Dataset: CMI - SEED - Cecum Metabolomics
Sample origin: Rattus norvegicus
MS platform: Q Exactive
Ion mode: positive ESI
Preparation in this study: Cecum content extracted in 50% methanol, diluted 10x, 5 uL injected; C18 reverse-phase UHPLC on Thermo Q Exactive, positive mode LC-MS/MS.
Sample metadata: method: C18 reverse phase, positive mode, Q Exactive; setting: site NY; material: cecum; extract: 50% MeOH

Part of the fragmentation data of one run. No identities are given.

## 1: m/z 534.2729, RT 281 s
57.0596 -> I=440,
71.0559 -> I=465,
185.2317 -> I=538,
279.0600 -> I=699,
429.2318 -> I=1211,
447.2418 -> I=5024,
448.2445 -> I=693,
465.2508 -> I=10000,
507.5709 -> I=650,
511.2600 -> I=869

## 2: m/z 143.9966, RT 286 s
56.9653 -> I=360,
60.9581 -> I=936,
62.9294 -> I=1917,
79.0180 -> I=2578,
84.9598 -> I=8774,
88.0229 -> I=1359,
97.0077 -> I=773,
102.9704 -> I=1342,
103.9556 -> I=1055,
120.0236 -> I=2056,
120.9649 -> I=845,
121.9661 -> I=10000,
122.0191 -> I=5288

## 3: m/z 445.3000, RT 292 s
57.9584 -> I=420,
62.9084 -> I=411,
75.0265 -> I=7681,
92.0530 -> I=2537,
117.0256 -> I=514,
147.1179 -> I=548,
161.1317 -> I=606,
288.3617 -> I=511,
383.9515 -> I=609,
428.2992 -> I=692,
445.3031 -> I=10000

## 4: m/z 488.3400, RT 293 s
162.0912 -> I=626,
190.1230 -> I=1252,
373.7270 -> I=308,
488.3367 -> I=10000

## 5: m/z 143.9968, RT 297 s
56.9653 -> I=201,
60.9582 -> I=748,
62.9295 -> I=1693,
79.0181 -> I=2103,
84.9598 -> I=6968,
88.0231 -> I=1247,
97.0075 -> I=742,
102.9701 -> I=977,
103.9555 -> I=1261,
120.0236 -> I=1597,
120.9649 -> I=914,
121.9662 -> I=10000,
122.0192 -> I=3464,
128.0618 -> I=625

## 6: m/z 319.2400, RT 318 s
75.0431 -> I=536,
121.1012 -> I=707,
207.1710 -> I=782,
209.1322 -> I=761,
211.1480 -> I=1002,
223.1475 -> I=899,
272.8549 -> I=809,
319.2426 -> I=10000

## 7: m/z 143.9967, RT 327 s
56.9651 -> I=283,
60.9580 -> I=1188,
62.9294 -> I=2272,
70.0128 -> I=1000,
79.0180 -> I=3608,
84.9598 -> I=7197,
88.0231 -> I=1873,
97.0077 -> I=392,
102.9702 -> I=991,
103.9556 -> I=1180,
120.0234 -> I=1147,
120.9650 -> I=935,
120.9811 -> I=233,
121.9660 -> I=10000,
122.0192 -> I=3914

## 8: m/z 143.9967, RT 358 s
56.9653 -> I=900,
60.9582 -> I=814,
62.9294 -> I=1323,
70.0130 -> I=670,
79.0181 -> I=6719,
84.9598 -> I=6030,
88.0232 -> I=3118,
102.9704 -> I=903,
103.9557 -> I=1138,
120.0236 -> I=219,
120.9651 -> I=1034,
121.9662 -> I=10000,
122.0193 -> I=2805,
134.0133 -> I=229

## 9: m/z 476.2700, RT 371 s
95.0854 -> I=385,
120.9660 -> I=1652,
139.1604 -> I=387,
167.1626 -> I=427,
176.9924 -> I=1445,
195.0021 -> I=1426,
201.8427 -> I=373,
250.8342 -> I=378,
313.2733 -> I=3994,
415.2241 -> I=2109,
433.2323 -> I=10000,
434.2361 -> I=769,
465.1319 -> I=441,
476.2750 -> I=1901

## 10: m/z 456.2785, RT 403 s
80.9480 -> I=4954,
109.0578 -> I=446,
397.9370 -> I=505,
415.2538 -> I=2654,
433.2622 -> I=10000,
434.2685 -> I=1891,
435.7618 -> I=552,
442.4904 -> I=523,
451.2732 -> I=6670

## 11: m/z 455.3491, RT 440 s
52.9270 -> I=5101,
62.0257 -> I=4931,
90.9387 -> I=5721,
91.9085 -> I=6143,
165.0914 -> I=10000

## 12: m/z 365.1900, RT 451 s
50.0640 -> I=228,
54.0045 -> I=235,
76.9319 -> I=263,
152.0911 -> I=318,
181.0020 -> I=288,
181.0257 -> I=297,
224.0784 -> I=301,
279.1031 -> I=1099,
281.1190 -> I=2832,
283.1357 -> I=1237,
297.1141 -> I=553,
299.1318 -> I=1200,
301.1459 -> I=10000,
302.1489 -> I=1012,
319.1570 -> I=6221,
320.1599 -> I=447,
323.1963 -> I=454,
324.1633 -> I=389

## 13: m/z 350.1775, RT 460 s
52.9184 -> I=478,
54.0070 -> I=462,
194.7860 -> I=649,
305.1200 -> I=884,
307.1353 -> I=7021,
309.1505 -> I=10000,
310.1545 -> I=907,
327.1613 -> I=9995

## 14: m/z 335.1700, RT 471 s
55.9350 -> I=189,
56.0239 -> I=118,
56.9427 -> I=115,
61.9539 -> I=112,
70.9579 -> I=153,
72.9373 -> I=275,
81.0701 -> I=146,
90.9476 -> I=603,
91.0271 -> I=119,
128.9628 -> I=141,
217.0197 -> I=142,
237.0578 -> I=222,
255.0672 -> I=585,
283.1132 -> I=575,
285.2346 -> I=157,
329.1176 -> I=181,
331.1359 -> I=907,
333.1510 -> I=3945,
335.1665 -> I=10000

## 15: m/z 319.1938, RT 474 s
56.9652 -> I=1455,
138.9501 -> I=385,
319.1942 -> I=10000

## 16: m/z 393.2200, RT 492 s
72.9371 -> I=410,
307.1345 -> I=1592,
309.1508 -> I=2612,
311.1656 -> I=2505,
327.1605 -> I=1353,
329.1770 -> I=10000,
330.1792 -> I=876,
347.1879 -> I=3989,
348.1907 -> I=502

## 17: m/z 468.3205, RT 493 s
59.0237 -> I=206,
59.8983 -> I=208,
172.0495 -> I=1046,
319.2614 -> I=1888,
451.9669 -> I=260,
468.3205 -> I=10000

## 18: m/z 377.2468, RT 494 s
102.9071 -> I=585,
125.0477 -> I=772,
214.8453 -> I=674,
246.7264 -> I=731,
295.1934 -> I=1141,
313.2038 -> I=10000,
314.2058 -> I=801,
331.2155 -> I=3782

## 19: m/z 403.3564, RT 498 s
57.0703 -> I=411,
69.0702 -> I=271,
85.1012 -> I=316,
123.0439 -> I=10000,
137.0597 -> I=278,
321.2098 -> I=1171,
339.2206 -> I=1057,
340.1325 -> I=228,
403.3571 -> I=1388

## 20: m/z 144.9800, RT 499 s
62.9294 -> I=1903,
103.9555 -> I=1204,
120.9649 -> I=234,
121.9660 -> I=10000,
144.9817 -> I=533

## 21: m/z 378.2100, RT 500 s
70.9581 -> I=359,
72.9375 -> I=646,
90.9479 -> I=458,
237.0575 -> I=364,
255.0680 -> I=229,
331.1366 -> I=215,
333.1502 -> I=1110,
335.1666 -> I=5361,
336.1712 -> I=575,
337.1820 -> I=10000,
338.1848 -> I=1603,
353.1758 -> I=981,
355.1927 -> I=7769,
356.1972 -> I=1089,
378.2092 -> I=423

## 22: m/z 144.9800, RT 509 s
62.9294 -> I=2122,
103.9555 -> I=1406,
120.9648 -> I=315,
121.9661 -> I=10000,
144.9819 -> I=458

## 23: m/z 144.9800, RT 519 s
62.9294 -> I=2168,
103.9555 -> I=1295,
120.9649 -> I=257,
121.9661 -> I=10000,
144.9823 -> I=384

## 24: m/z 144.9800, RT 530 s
62.9294 -> I=1818,
103.9555 -> I=1382,
120.9647 -> I=320,
121.9660 -> I=10000,
144.9822 -> I=436

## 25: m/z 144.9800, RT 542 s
62.9294 -> I=2012,
103.9555 -> I=1372,
120.9648 -> I=460,
121.9661 -> I=10000,
144.9821 -> I=438

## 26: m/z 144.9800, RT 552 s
62.9294 -> I=2102,
103.9555 -> I=1448,
120.9647 -> I=578,
121.9661 -> I=10000,
144.9817 -> I=382

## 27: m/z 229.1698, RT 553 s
146.9229 -> I=515,
229.1701 -> I=10000

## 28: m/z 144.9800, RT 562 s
62.9294 -> I=1908,
103.9555 -> I=1199,
120.9650 -> I=328,
121.9661 -> I=10000,
144.9822 -> I=368

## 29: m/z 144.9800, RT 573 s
62.9294 -> I=1938,
103.9554 -> I=1131,
120.9651 -> I=470,
121.9660 -> I=10000,
144.9823 -> I=453

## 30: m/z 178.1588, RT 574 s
155.9749 -> I=350,
178.1591 -> I=10000
